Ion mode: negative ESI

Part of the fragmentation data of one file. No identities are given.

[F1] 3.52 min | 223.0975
137.0972 100
223.0963 97

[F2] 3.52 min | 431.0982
387.1087 43
431.0987 100

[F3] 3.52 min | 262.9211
262.9211 100

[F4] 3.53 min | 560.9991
62.3336 5
202.0788 2
481.0418 12
560.9991 100

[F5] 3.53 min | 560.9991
62.3340 5
202.0788 4
481.0419 11
560.9989 100

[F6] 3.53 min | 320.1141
320.1140 100

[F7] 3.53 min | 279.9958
72.9931 7
171.9837 4
174.0642 6
202.0788 4
206.0542 2
218.0541 6
248.0151 4
251.0018 2
262.0439 19
279.9959 100

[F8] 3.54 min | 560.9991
62.3340 5
202.0788 4
481.0424 11
560.9995 100

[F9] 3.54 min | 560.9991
62.3339 5
202.0788 2
481.0420 12
560.9993 100

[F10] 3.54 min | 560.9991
62.3340 5
481.0417 11
560.9987 100

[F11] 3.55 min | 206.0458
206.0459 100

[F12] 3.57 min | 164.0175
161.0218 11
164.0176 100

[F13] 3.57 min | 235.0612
138.0324 64
235.0609 100

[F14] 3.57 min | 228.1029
227.1036 11
228.1030 100

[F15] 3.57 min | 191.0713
191.0713 100

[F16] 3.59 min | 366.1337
366.1338 100

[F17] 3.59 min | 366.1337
61.9884 100
202.0788 8
303.1386 25

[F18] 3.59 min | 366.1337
61.9885 100
202.0788 9
303.1387 25

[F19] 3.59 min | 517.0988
202.0788 10
517.0981 100

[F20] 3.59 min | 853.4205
853.4203 100

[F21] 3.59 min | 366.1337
61.9885 100
303.1388 24

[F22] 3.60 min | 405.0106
202.0788 4
405.0114 100

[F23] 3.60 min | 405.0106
202.0788 6
405.0110 100

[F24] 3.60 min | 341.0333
341.0334 100

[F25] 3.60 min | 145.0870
145.0870 100

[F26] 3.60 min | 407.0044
405.0107 100
407.0044 8

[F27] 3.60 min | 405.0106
405.0107 100

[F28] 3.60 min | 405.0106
202.0788 5
405.0109 100

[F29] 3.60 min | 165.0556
163.0612 40
165.0557 100

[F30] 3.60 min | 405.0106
202.0788 5
405.0109 100

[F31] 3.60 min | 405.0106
361.0655 6
405.0111 100

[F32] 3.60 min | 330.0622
330.0622 100

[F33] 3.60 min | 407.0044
202.0788 2
407.0090 100

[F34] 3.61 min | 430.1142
430.1142 100

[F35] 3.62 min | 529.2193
529.2192 100

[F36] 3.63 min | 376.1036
376.1036 100

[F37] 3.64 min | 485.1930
175.0275 18
202.0788 6
240.0880 64
416.1227 33
485.1930 100

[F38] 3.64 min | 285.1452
285.1453 100

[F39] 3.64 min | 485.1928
175.0273 19
240.0877 71
416.1221 34
485.1924 100

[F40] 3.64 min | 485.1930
485.1930 100

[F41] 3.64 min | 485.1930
175.0276 20
240.0879 73
416.1227 37
485.1929 100

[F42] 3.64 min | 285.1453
116.0718 19
285.1459 100

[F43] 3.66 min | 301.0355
301.0355 100

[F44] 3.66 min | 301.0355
202.0788 8
301.0354 100

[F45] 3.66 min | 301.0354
202.0788 1
301.0359 100

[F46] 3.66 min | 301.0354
202.0788 7
301.0356 100

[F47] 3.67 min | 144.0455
100.0405 2
144.0457 100

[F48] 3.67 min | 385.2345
385.2344 100

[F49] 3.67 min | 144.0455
93.0345 1
144.0457 100

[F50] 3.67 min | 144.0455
144.0456 100
144.0660 9

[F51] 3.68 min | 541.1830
541.1830 100

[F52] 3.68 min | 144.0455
144.0455 100

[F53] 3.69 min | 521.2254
115.0513 18
357.1454 57
503.2148 65
521.2301 100

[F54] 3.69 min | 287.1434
287.1440 100

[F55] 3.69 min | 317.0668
317.0668 100

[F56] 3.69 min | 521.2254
521.2255 100

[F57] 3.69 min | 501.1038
501.1037 100

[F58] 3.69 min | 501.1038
137.0245 23
501.1051 100

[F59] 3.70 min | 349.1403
349.1403 100

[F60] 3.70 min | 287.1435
287.1435 100

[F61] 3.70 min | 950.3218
948.3271 7
950.3219 100

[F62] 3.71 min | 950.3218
283.1301 100
904.3156 28

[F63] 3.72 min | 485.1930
485.1931 100

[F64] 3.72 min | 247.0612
247.0612 100

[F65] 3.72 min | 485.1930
175.0276 21
202.0788 6
240.0881 67
416.1230 39
485.1930 100

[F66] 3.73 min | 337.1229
337.1229 100

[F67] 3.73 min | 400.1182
400.1182 100

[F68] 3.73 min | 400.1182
61.9884 100
202.0788 13
337.1229 71

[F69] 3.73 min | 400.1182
61.9884 100
202.0788 14
337.1228 70

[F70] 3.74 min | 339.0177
339.0177 100

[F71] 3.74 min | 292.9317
292.9318 100

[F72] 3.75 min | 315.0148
315.0148 100

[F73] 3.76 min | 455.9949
455.9949 100

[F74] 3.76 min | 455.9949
126.9051 100
437.9840 27
455.9950 43

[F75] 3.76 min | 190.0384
190.0384 100

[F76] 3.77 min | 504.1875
504.1876 100

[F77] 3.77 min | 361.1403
361.1404 100

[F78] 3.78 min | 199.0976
155.1078 100
199.0975 54

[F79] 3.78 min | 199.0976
155.1079 100
199.0975 55

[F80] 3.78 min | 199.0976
155.1079 100
199.0975 56

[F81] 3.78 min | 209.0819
209.0820 100

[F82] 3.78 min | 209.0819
165.0558 64
209.0815 100

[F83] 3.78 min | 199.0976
155.1080 100
199.0976 55

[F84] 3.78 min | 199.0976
155.1080 100
199.0977 56

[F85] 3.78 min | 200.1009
138.1008 5
155.1080 15
156.1115 100
200.1014 64

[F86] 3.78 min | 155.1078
155.0744 1
155.1078 100
155.1343 1
155.1411 1

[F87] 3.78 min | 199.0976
155.1078 100
199.0975 54

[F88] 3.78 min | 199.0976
155.1078 100
199.0974 59

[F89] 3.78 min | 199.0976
155.1077 100
199.0974 54

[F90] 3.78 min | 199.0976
155.1079 100
199.0975 55

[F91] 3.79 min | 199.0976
155.1077 100
199.0973 24

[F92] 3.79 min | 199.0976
155.1078 100
199.0972 21

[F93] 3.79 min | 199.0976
155.1078 100
199.0974 25

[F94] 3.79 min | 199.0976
155.1079 100
199.0974 24

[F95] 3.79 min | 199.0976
155.1079 100
199.0976 59

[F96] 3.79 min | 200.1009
138.1006 5
155.1077 15
156.1112 100
200.1010 60

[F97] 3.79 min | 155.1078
155.1078 100

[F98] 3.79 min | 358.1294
358.1294 100

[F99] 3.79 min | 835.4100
835.4099 100

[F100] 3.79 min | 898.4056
898.4055 100
